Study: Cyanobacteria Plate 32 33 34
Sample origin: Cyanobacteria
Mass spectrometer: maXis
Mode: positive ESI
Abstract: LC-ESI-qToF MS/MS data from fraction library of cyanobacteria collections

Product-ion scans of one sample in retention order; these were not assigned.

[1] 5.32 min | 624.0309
strong (>30%): 622.028
medium (5-30%): 540.004 357.203 293.209 231.099
weak (<5%): 624.034 621.688 558.013 541.012 477.992 475.988 415.974 395.968 393.968 339.190 287.945 271.126 190.097

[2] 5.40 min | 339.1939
strong (>30%): 339.193
weak (<5%): 338.109

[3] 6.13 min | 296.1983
strong (>30%): 296.198
medium (5-30%): 281.051 277.209 257.250

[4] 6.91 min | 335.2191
strong (>30%): 335.219
weak (<5%): 276.202

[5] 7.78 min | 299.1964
strong (>30%): 299.195 238.224
medium (5-30%): 257.238 256.233 239.229 237.221 220.213 219.209 196.173 187.148 168.150 163.152 150.135 136.120
weak (<5%): 182.161 167.145 122.103 95.086

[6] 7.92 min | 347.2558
strong (>30%): 347.254 315.229
medium (5-30%): 151.100

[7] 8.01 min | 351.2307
strong (>30%): 351.232
medium (5-30%): 349.212
weak (<5%): 349.268

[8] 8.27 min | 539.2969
strong (>30%): 539.296
medium (5-30%): 427.172 388.253 387.247
weak (<5%): 537.367 537.252 299.196 288.163 233.194

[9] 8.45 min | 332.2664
strong (>30%): 332.267 313.251 247.167 233.151 219.136 218.198 175.149 173.131 159.117 147.117 147.079 145.101 143.086 133.101 131.086 121.065 119.086 105.069

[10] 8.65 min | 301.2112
strong (>30%): 301.210 258.250
medium (5-30%): 276.261 275.258 259.253 257.248 200.085 165.086 121.103 109.103

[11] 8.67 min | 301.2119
strong (>30%): 301.212 258.250
medium (5-30%): 277.262 276.260 259.252 257.246 240.241
weak (<5%): 239.235 216.207 161.134 138.138 121.100

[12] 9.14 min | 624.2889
strong (>30%): 624.289 622.030
medium (5-30%): 621.380 605.274 591.273 573.250 558.017 546.256 545.255 540.006 535.274 513.224 504.224 475.994 459.215 421.229 393.971 287.949
